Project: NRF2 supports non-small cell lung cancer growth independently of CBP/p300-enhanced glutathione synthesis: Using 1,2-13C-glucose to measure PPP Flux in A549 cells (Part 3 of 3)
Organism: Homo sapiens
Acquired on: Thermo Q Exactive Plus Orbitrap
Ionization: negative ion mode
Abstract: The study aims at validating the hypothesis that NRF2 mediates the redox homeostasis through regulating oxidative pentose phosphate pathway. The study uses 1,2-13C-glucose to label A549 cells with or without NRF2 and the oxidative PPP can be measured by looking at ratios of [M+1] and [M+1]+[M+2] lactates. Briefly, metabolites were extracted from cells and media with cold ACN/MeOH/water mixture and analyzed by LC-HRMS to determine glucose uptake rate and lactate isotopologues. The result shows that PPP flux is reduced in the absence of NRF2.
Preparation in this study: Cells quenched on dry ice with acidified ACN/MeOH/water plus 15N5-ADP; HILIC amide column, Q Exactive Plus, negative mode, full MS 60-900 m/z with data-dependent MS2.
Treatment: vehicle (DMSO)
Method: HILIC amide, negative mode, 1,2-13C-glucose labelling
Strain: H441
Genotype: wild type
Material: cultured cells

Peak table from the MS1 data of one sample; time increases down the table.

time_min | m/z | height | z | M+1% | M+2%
3.80 | 352.945 | 5.4e5 | 1 | 9 | 19
3.80 | 230.047 | 3.8e5 | - | - | -
3.81 | 157.993 | 1.5e6 | 1 | 19 | 9
3.81 | 253.056 | 4.1e5 | 1 | 13 | -
3.83 | 196.022 | 2.7e6 | 1 | 8 | 6
3.83 | 211.996 | 2.0e6 | 1 | 9 | 10
3.83 | 226.012 | 1.7e6 | 1 | 10 | 10
3.83 | 210.038 | 1.6e6 | 1 | 10 | 6
3.83 | 295.034 | 1.0e6 | 1 | 13 | 8
3.83 | 256.023 | 4.3e5 | - | - | -
3.83 | 338.110 | 3.4e5 | - | - | -
3.83 | 240.049 | 3.1e5 | - | - | -
3.83 | 135.970 | 3.0e5 | - | - | -
3.83 | 279.060 | 6.3e5 | - | - | -
3.84 | 61.017 | 3.3e6 | 1 | 4 | -
3.84 | 238.994 | 4.2e5 | - | - | -
3.84 | 322.955 | 3.9e5 | - | - | -
3.84 | 222.980 | 3.4e5 | - | - | -
3.85 | 119.016 | 7.7e5 | 1 | 8 | -
3.85 | 227.077 | 5.9e5 | - | - | -
3.85 | 229.084 | 4.2e5 | - | - | -
3.85 | 168.989 | 3.9e6 | - | - | -
3.85 | 191.994 | 1.3e6 | - | - | -
3.85 | 310.115 | 1.1e6 | - | - | -
3.85 | 291.006 | 9.5e5 | - | - | -
3.85 | 273.110 | 8.8e5 | - | - | -
3.85 | 312.121 | 8.1e5 | - | - | -
3.85 | 271.104 | 7.9e5 | - | - | -
3.85 | 310.106 | 7.7e5 | - | - | -
3.85 | 330.123 | 6.5e5 | - | - | -
3.85 | 330.114 | 4.2e5 | - | - | -
3.85 | 332.130 | 4.0e5 | - | - | -
3.85 | 275.032 | 3.8e5 | - | - | -
3.86 | 153.066 | 2.8e6 | 1 | 12 | -
3.86 | 155.073 | 2.5e6 | 1 | 12 | 12
3.87 | 306.087 | 3.6e6 | - | - | -
3.87 | 308.093 | 2.0e6 | - | - | -
3.87 | 171.065 | 7.5e5 | - | - | -
3.87 | 334.082 | 5.4e5 | - | - | -
3.87 | 134.894 | 3.2e5 | - | - | -
3.87 | 217.048 | 3.1e5 | - | - | -
3.87 | 273.000 | 6.1e5 | - | - | -
3.87 | 94.980 | 4.2e5 | - | - | -
3.87 | 80.964 | 3.4e5 | - | - | -
3.87 | 119.975 | 3.1e5 | - | - | -
3.88 | 499.052 | 4.3e6 | 1 | 16 | 16
3.88 | 537.008 | 2.8e6 | 1 | 13 | 28
3.88 | 574.964 | 1.3e6 | - | - | -
3.88 | 106.980 | 1.1e6 | - | - | -
3.88 | 624.066 | 7.9e5 | - | - | -
3.88 | 662.022 | 6.4e5 | - | - | -
3.88 | 280.988 | 5.0e5 | - | - | -
3.88 | 521.034 | 4.9e5 | - | - | -
3.88 | 374.037 | 4.0e5 | - | - | -
3.88 | 269.249 | 3.8e5 | - | - | -
3.88 | 558.989 | 3.6e5 | - | - | -
3.88 | 250.020 | 6.8e5 | - | - | -
3.88 | 347.044 | 5.8e5 | - | - | -
3.88 | 576.961 | 5.4e5 | - | - | -
3.88 | 165.018 | 4.2e5 | - | - | -
3.88 | 128.006 | 4.0e5 | - | - | -
3.89 | 129.055 | 5.4e5 | - | - | -
3.89 | 451.946 | 5.2e5 | - | - | -
3.89 | 433.975 | 4.5e5 | - | - | -
3.89 | 95.980 | 4.4e5 | - | - | -
3.89 | 288.067 | 4.3e5 | - | - | -
3.89 | 131.034 | 3.4e5 | - | - | -
3.89 | 290.972 | 3.1e5 | - | - | -
3.89 | 125.003 | 3.8e6 | - | - | -
3.89 | 449.949 | 1.5e6 | - | - | -
3.89 | 81.952 | 1.1e6 | - | - | -
3.89 | 304.071 | 1.0e6 | - | - | -
3.89 | 384.955 | 4.7e5 | - | - | -
3.89 | 288.056 | 4.7e5 | - | - | -
3.89 | 126.047 | 3.6e5 | - | - | -
3.89 | 325.312 | 3.1e5 | - | - | -
3.89 | 311.115 | 3.7e6 | - | - | -
3.89 | 206.010 | 2.0e6 | - | - | -
3.89 | 217.039 | 1.7e6 | - | - | -
3.89 | 212.979 | 1.7e6 | - | - | -
3.89 | 612.919 | 5.6e5 | - | - | -
3.89 | 219.036 | 5.4e5 | - | - | -
3.90 | 207.968 | 3.6e6 | - | - | -
3.90 | 271.095 | 2.0e6 | - | - | -
3.90 | 362.137 | 1.7e6 | - | - | -
3.90 | 146.081 | 1.5e6 | - | - | -
3.90 | 298.106 | 1.5e6 | - | - | -
3.90 | 367.174 | 1.3e6 | - | - | -
3.90 | 273.102 | 1.3e6 | - | - | -
3.90 | 187.108 | 9.0e5 | - | - | -
3.90 | 343.037 | 8.3e5 | - | - | -
3.90 | 482.933 | 5.1e5 | - | - | -
3.90 | 241.217 | 3.2e5 | - | - | -
3.91 | 119.034 | 4.8e6 | 1 | 9 | 25
3.91 | 124.065 | 4.3e6 | - | - | -
3.91 | 303.179 | 4.3e6 | 1 | 12 | -
3.91 | 71.013 | 2.8e6 | - | - | -
3.91 | 73.019 | 2.6e6 | - | - | -
3.91 | 227.068 | 2.4e6 | - | - | -
3.91 | 145.041 | 2.4e6 | - | - | -
3.91 | 179.055 | 2.4e6 | - | - | -
3.91 | 232.105 | 2.3e6 | - | - | -
3.91 | 117.048 | 2.2e6 | - | - | -
3.91 | 101.023 | 2.1e6 | 1 | 14 | -
3.91 | 98.024 | 1.9e6 | - | - | -
3.91 | 93.048 | 1.5e6 | - | - | -
3.91 | 73.025 | 1.4e6 | - | - | -
3.91 | 276.132 | 1.1e6 | - | - | -
3.91 | 279.042 | 1.1e6 | - | - | -
3.91 | 303.143 | 8.6e5 | - | - | -
3.91 | 241.084 | 7.9e5 | - | - | -
3.91 | 119.016 | 7.9e5 | - | - | -
3.91 | 86.032 | 7.5e5 | - | - | -
3.91 | 161.045 | 5.8e5 | - | - | -
3.91 | 225.061 | 5.7e5 | - | - | -
3.91 | 187.072 | 5.6e5 | - | - | -
3.91 | 168.089 | 5.6e5 | - | - | -
3.91 | 130.930 | 5.2e5 | - | - | -
3.91 | 148.065 | 5.0e5 | - | - | -
3.91 | 278.139 | 4.9e5 | - | - | -
3.91 | 319.962 | 4.6e5 | - | - | -
3.91 | 87.008 | 4.5e5 | - | - | -
3.91 | 132.037 | 4.2e5 | - | - | -
3.91 | 147.059 | 4.1e5 | - | - | -
3.91 | 227.077 | 3.5e5 | - | - | -
3.91 | 297.280 | 3.2e5 | - | - | -
3.91 | 163.051 | 3.5e6 | 1 | 7 | -
3.91 | 185.093 | 1.7e6 | - | - | -
3.91 | 61.025 | 1.6e6 | - | - | -
3.91 | 103.030 | 1.5e6 | - | - | -
3.91 | 92.042 | 1.4e6 | - | - | -
3.91 | 91.036 | 1.4e6 | - | - | -
3.91 | 167.082 | 1.3e6 | - | - | -
3.91 | 133.041 | 1.0e6 | - | - | -
3.91 | 72.019 | 9.7e5 | - | - | -
3.91 | 246.121 | 8.8e5 | - | - | -
3.91 | 113.023 | 7.8e5 | - | - | -
3.91 | 265.066 | 6.2e5 | - | - | -
3.91 | 417.939 | 6.0e5 | - | - | -
3.91 | 87.035 | 5.7e5 | - | - | -
3.91 | 104.042 | 5.5e5 | - | - | -
3.91 | 74.031 | 5.5e5 | - | - | -
3.91 | 123.059 | 4.7e5 | - | - | -
3.91 | 114.027 | 4.6e5 | - | - | -
3.91 | 403.923 | 4.6e5 | - | - | -
3.91 | 184.059 | 4.6e5 | - | - | -
3.91 | 85.028 | 4.1e5 | - | - | -
3.91 | 283.077 | 3.5e5 | - | - | -
3.91 | 270.103 | 3.4e5 | - | - | -
3.92 | 200.033 | 1.2e6 | - | - | -
3.92 | 198.074 | 8.7e5 | - | - | -
3.92 | 264.028 | 5.3e5 | - | - | -
3.92 | 166.076 | 4.9e5 | - | - | -
3.92 | 97.019 | 4.3e5 | - | - | -
3.92 | 263.097 | 3.4e5 | - | - | -
3.92 | 214.048 | 2.9e6 | 1 | 12 | -
3.92 | 278.044 | 1.3e6 | - | - | -
3.92 | 105.048 | 6.0e5 | - | - | -
3.92 | 218.022 | 5.1e5 | - | - | -
3.93 | 73.028 | 4.5e5 | - | - | -
3.93 | 214.012 | 3.7e5 | - | - | -
3.93 | 144.972 | 3.9e6 | - | - | -
3.93 | 61.017 | 3.7e6 | - | - | -
3.93 | 296.126 | 6.2e5 | 1 | 17 | -
3.93 | 130.957 | 5.8e5 | - | - | -
3.93 | 301.163 | 4.8e5 | - | - | -
3.93 | 269.091 | 3.2e5 | - | - | -
3.94 | 196.059 | 1.4e6 | - | - | -
3.94 | 156.926 | 1.1e6 | - | - | -
3.94 | 182.043 | 4.2e5 | - | - | -
3.95 | 115.058 | 4.0e6 | - | - | -
3.95 | 267.075 | 8.0e5 | 1 | 14 | -
3.95 | 295.994 | 4.3e5 | - | - | -
3.95 | 379.956 | 3.4e5 | - | - | -
3.95 | 198.017 | 4.7e6 | 1 | 10 | 7
3.95 | 491.949 | 8.1e5 | 1 | 16 | 37
3.96 | 407.987 | 2.4e6 | 1 | 14 | 18
3.96 | 505.964 | 1.5e6 | 1 | 20 | 31
3.96 | 393.972 | 1.0e6 | - | - | -
3.96 | 142.968 | 5.1e5 | - | - | -
3.96 | 134.046 | 3.2e6 | - | - | -
3.96 | 115.030 | 3.1e6 | - | - | -
3.96 | 310.010 | 1.1e6 | - | - | -
3.96 | 603.942 | 6.6e5 | - | - | -
3.96 | 118.930 | 4.9e5 | - | - | -
3.96 | 589.926 | 4.3e5 | - | - | -
3.97 | 132.945 | 1.2e6 | - | - | -
3.97 | 118.068 | 3.1e5 | - | - | -
3.97 | 144.978 | 8.4e5 | - | - | -
3.98 | 130.957 | 8.2e5 | - | - | -
3.98 | 187.001 | 4.5e5 | - | - | -
3.98 | 226.936 | 8.3e5 | - | - | -
3.98 | 310.898 | 4.5e5 | - | - | -
3.98 | 73.028 | 3.5e5 | - | - | -
3.99 | 61.017 | 3.9e6 | - | - | -
3.99 | 324.914 | 3.5e6 | - | - | -
3.99 | 124.065 | 1.3e6 | - | - | -
3.99 | 552.896 | 5.9e5 | - | - | -
3.99 | 60.990 | 4.9e5 | - | - | -
3.99 | 134.942 | 4.4e5 | - | - | -
3.99 | 650.874 | 4.3e5 | - | - | -
3.99 | 344.098 | 3.8e5 | - | - | -
3.99 | 646.877 | 3.9e6 | 1 | 15 | 42
3.99 | 422.891 | 3.1e6 | 1 | 9 | 27
3.99 | 632.861 | 2.7e6 | 1 | 17 | 40
3.99 | 139.975 | 1.0e6 | - | - | -
3.99 | 440.903 | 4.6e5 | - | - | -
3.99 | 538.880 | 3.5e5 | - | - | -
4.00 | 618.845 | 9.2e5 | - | - | -
4.00 | 326.912 | 7.7e5 | - | - | -
4.00 | 730.839 | 7.4e5 | - | - | -
4.00 | 732.836 | 4.2e5 | - | - | -
4.00 | 744.854 | 1.0e6 | 1 | 32 | 49
4.00 | 408.875 | 4.7e5 | - | - | -
4.01 | 520.868 | 1.4e6 | 1 | 14 | 45
4.01 | 159.991 | 1.1e6 | - | - | -
4.01 | 454.918 | 9.3e5 | - | - | -
4.01 | 356.941 | 6.2e5 | - | - | -
4.02 | 142.969 | 6.5e5 | - | - | -
4.02 | 630.903 | 6.3e5 | - | - | -
4.02 | 620.843 | 4.8e5 | - | - | -
4.02 | 616.887 | 3.4e5 | - | - | -
4.02 | 406.917 | 3.4e5 | - | - | -
4.03 | 434.948 | 2.1e6 | 1 | 15 | 27
4.03 | 156.985 | 1.8e6 | - | - | -
4.03 | 60.990 | 3.6e5 | - | - | -
4.03 | 91.030 | 2.8e6 | - | - | -
4.03 | 156.984 | 2.2e6 | - | - | -
4.03 | 532.925 | 1.2e6 | 1 | 17 | 34
4.05 | 238.994 | 2.0e6 | - | - | -
4.05 | 157.052 | 1.2e6 | - | - | -
4.05 | 518.910 | 6.8e5 | - | - | -
4.05 | 420.933 | 1.2e6 | 1 | 14 | 22
4.05 | 322.955 | 1.3e6 | - | - | -
4.06 | 336.971 | 2.9e6 | 1 | 11 | 16
4.06 | 135.029 | 1.9e6 | - | - | -
4.06 | 91.030 | 3.1e6 | - | - | -
4.06 | 116.062 | 7.3e5 | - | - | -
4.07 | 224.978 | 6.0e5 | - | - | -
4.07 | 65.013 | 2.1e6 | - | - | -
4.08 | 116.062 | 7.0e5 | - | - | -
4.08 | 138.039 | 5.5e5 | - | - | -
4.08 | 418.974 | 3.2e5 | - | - | -
4.09 | 114.935 | 1.2e6 | - | - | -
4.09 | 233.007 | 6.7e5 | 1 | 15 | 13
4.09 | 242.044 | 4.5e5 | - | - | -
4.09 | 196.058 | 4.4e5 | - | - | -
4.09 | 180.033 | 4.0e5 | - | - | -
4.10 | 263.097 | 8.0e5 | - | - | -
4.10 | 181.071 | 1.0e6 | 1 | 8 | -
4.11 | 138.039 | 2.3e6 | - | - | -
4.11 | 91.030 | 3.5e6 | - | - | -
4.11 | 112.984 | 1.7e6 | - | - | -
4.11 | 218.991 | 5.2e5 | 1 | 11 | -
4.11 | 135.080 | 4.7e5 | 1 | 14 | -
4.11 | 87.008 | 4.0e5 | - | - | -
4.11 | 135.970 | 3.8e5 | - | - | -
4.12 | 203.017 | 2.1e6 | - | - | -
4.12 | 105.018 | 5.4e5 | - | - | -
4.13 | 114.935 | 1.3e6 | - | - | -
4.13 | 75.008 | 1.3e6 | - | - | -
4.13 | 255.233 | 1.1e6 | - | - | -
4.13 | 119.034 | 7.2e5 | - | - | -
4.13 | 243.019 | 4.2e5 | - | - | -
4.13 | 96.968 | 3.2e5 | - | - | -
4.13 | 94.979 | 3.1e5 | - | - | -
4.14 | 168.989 | 4.0e6 | 1 | 4 | -
4.14 | 91.030 | 3.8e6 | - | - | -
4.14 | 138.039 | 3.6e6 | 1 | 3 | 2
4.14 | 212.979 | 1.3e6 | - | - | -
4.14 | 220.007 | 9.1e5 | 1 | 10 | 9
4.14 | 123.901 | 8.4e5 | - | - | -
4.14 | 283.264 | 7.5e5 | 1 | 22 | -
4.14 | 61.987 | 7.4e5 | - | - | -
4.14 | 117.018 | 4.3e5 | - | - | -
4.14 | 143.070 | 3.1e5 | - | - | -
4.14 | 293.049 | 2.0e6 | 1 | 20 | 23
4.14 | 116.062 | 5.8e5 | - | - | -
4.14 | 172.957 | 4.6e5 | - | - | -
4.14 | 209.004 | 4.1e5 | - | - | -
4.14 | 235.981 | 3.7e5 | - | - | -
4.14 | 83.024 | 3.2e5 | - | - | -
4.15 | 112.984 | 1.9e6 | - | - | -
4.15 | 102.055 | 1.5e6 | 1 | 6 | -
4.15 | 155.001 | 1.3e6 | - | - | -
4.15 | 223.020 | 1.2e6 | 1 | 8 | -
4.15 | 149.045 | 8.6e5 | - | - | -
4.15 | 116.933 | 5.7e5 | - | - | -
4.15 | 141.020 | 3.6e5 | - | - | -
4.15 | 125.899 | 3.4e5 | - | - | -
4.15 | 211.001 | 3.3e5 | - | - | -
4.15 | 212.004 | 3.3e5 | - | - | -
4.15 | 309.023 | 1.1e6 | - | - | -
4.15 | 305.023 | 3.5e5 | - | - | -
4.16 | 217.033 | 1.9e6 | 1 | 12 | 12
4.16 | 116.062 | 4.4e5 | - | - | -
4.16 | 61.017 | 4.8e6 | - | - | -
4.16 | 119.016 | 1.2e6 | - | - | -
4.16 | 119.034 | 6.6e5 | - | - | -
4.16 | 221.030 | 5.0e5 | - | - | -
4.16 | 306.982 | 4.6e5 | - | - | -
4.16 | 179.038 | 4.4e5 | - | - | -
4.16 | 265.075 | 3.1e5 | - | - | -
4.16 | 167.020 | 1.8e6 | 1 | 7 | -
4.16 | 73.028 | 4.5e5 | - | - | -
4.16 | 211.082 | 3.2e5 | - | - | -
4.17 | 233.007 | 9.2e5 | - | - | -
4.17 | 217.003 | 3.9e5 | - | - | -
4.17 | 140.963 | 3.8e5 | - | - | -
4.18 | 212.033 | 3.2e5 | - | - | -
4.19 | 128.959 | 3.9e6 | 1 | 3 | -
4.19 | 324.914 | 8.2e5 | - | - | -
4.19 | 436.907 | 3.2e6 | 1 | 16 | 28
4.19 | 548.899 | 2.7e6 | 1 | 14 | 35
4.19 | 646.877 | 9.4e5 | 1 | 15 | 47
4.19 | 249.057 | 8.7e5 | 1 | 10 | -
4.19 | 343.020 | 8.1e5 | 1 | 19 | 27
4.19 | 132.945 | 6.6e5 | - | - | -
4.19 | 632.861 | 5.2e5 | - | - | -
4.19 | 139.975 | 4.5e5 | - | - | -
4.19 | 520.868 | 3.6e5 | - | - | -
4.20 | 240.952 | 1.9e6 | 1 | 9 | 16
4.20 | 534.884 | 1.5e6 | 1 | 11 | 38
4.20 | 422.891 | 6.7e5 | - | - | -
4.20 | 130.957 | 3.5e5 | - | - | -
4.20 | 61.017 | 4.2e6 | - | - | -
4.21 | 434.948 | 4.8e6 | 1 | 12 | 20
4.21 | 420.933 | 2.0e6 | 1 | 11 | 20
4.21 | 532.925 | 1.5e6 | 1 | 18 | 29
4.21 | 158.994 | 1.0e6 | - | - | -
4.21 | 518.910 | 7.5e5 | - | - | -
4.21 | 630.903 | 5.5e5 | 1 | 19 | 39
4.21 | 616.887 | 4.2e5 | - | - | -
4.21 | 116.062 | 3.4e5 | - | - | -
4.21 | 322.955 | 2.7e6 | 1 | 9 | 13
4.21 | 516.951 | 1.7e6 | - | - | -
4.21 | 224.978 | 1.5e6 | - | - | -
4.21 | 128.003 | 1.2e6 | - | - | -
4.21 | 502.936 | 1.0e6 | - | - | -
4.21 | 614.928 | 6.7e5 | - | - | -
4.22 | 500.977 | 4.3e6 | - | - | -
4.22 | 404.959 | 3.0e6 | - | - | -
4.22 | 140.962 | 2.9e6 | - | - | -
4.22 | 486.962 | 2.0e6 | - | - | -
4.22 | 420.972 | 7.8e5 | - | - | -
4.22 | 292.966 | 7.6e5 | - | - | -
4.22 | 406.956 | 4.4e5 | - | - | -
4.22 | 327.046 | 3.7e5 | - | - | -
4.22 | 470.988 | 4.9e6 | 1 | 14 | -
4.22 | 582.981 | 2.9e6 | - | - | -
4.22 | 664.984 | 1.9e6 | - | - | -
4.22 | 568.965 | 1.2e6 | - | - | -
4.22 | 456.972 | 1.2e6 | - | - | -
4.22 | 374.969 | 1.1e6 | - | - | -
4.22 | 746.987 | 6.8e5 | - | - | -
4.23 | 552.991 | 3.6e6 | 1 | 17 | -
4.23 | 634.994 | 1.8e6 | - | - | -
4.23 | 716.997 | 1.1e6 | - | - | -
4.23 | 538.975 | 7.5e5 | - | - | -
4.23 | 205.989 | 5.2e5 | - | - | -
4.23 | 63.002 | 3.8e5 | - | - | -
4.23 | 649.010 | 4.6e6 | 1 | 18 | 11
4.23 | 451.999 | 1.0e6 | - | - | -
4.23 | 534.002 | 6.8e5 | - | - | -
4.23 | 369.996 | 6.7e5 | - | - | -
4.23 | 140.997 | 5.8e5 | - | - | -
4.23 | 616.004 | 5.3e5 | - | - | -
4.23 | 114.935 | 4.3e5 | - | - | -
4.23 | 620.978 | 4.2e5 | - | - | -
4.23 | 141.069 | 4.5e6 | - | - | -
4.23 | 272.019 | 4.4e6 | - | - | -
4.23 | 217.033 | 2.4e6 | - | - | -
4.23 | 731.013 | 2.3e6 | - | - | -
4.23 | 340.006 | 1.3e6 | - | - | -
4.23 | 63.961 | 1.0e6 | - | - | -
4.23 | 145.964 | 9.0e5 | - | - | -
4.23 | 258.003 | 7.2e5 | - | - | -
4.23 | 813.016 | 6.4e5 | - | - | -
4.23 | 223.125 | 5.2e5 | - | - | -
4.23 | 64.969 | 3.2e5 | - | - | -
4.24 | 518.028 | 4.1e6 | 1 | 12 | -
4.24 | 116.971 | 2.1e6 | - | - | -
4.24 | 175.999 | 2.1e6 | - | - | -
4.24 | 682.034 | 1.5e6 | - | - | -
4.24 | 194.988 | 1.3e6 | - | - | -
4.24 | 422.009 | 1.3e6 | - | - | -
4.24 | 141.005 | 1.0e6 | - | - | -
4.24 | 504.012 | 9.6e5 | - | - | -
4.24 | 362.982 | 9.4e5 | - | - | -
4.24 | 305.192 | 7.1e5 | - | - | -
4.24 | 764.038 | 6.1e5 | - | - | -
4.24 | 173.033 | 5.3e5 | - | - | -
4.24 | 299.036 | 4.6e5 | - | - | -
4.24 | 110.007 | 4.4e5 | - | - | -
4.24 | 426.982 | 3.9e5 | - | - | -
4.24 | 68.781 | 3.9e5 | - | - | -
4.24 | 276.992 | 4.1e6 | 1 | 9 | -
4.24 | 600.032 | 2.7e6 | - | - | -
4.24 | 124.006 | 9.7e5 | - | - | -
4.24 | 344.979 | 5.6e5 | - | - | -
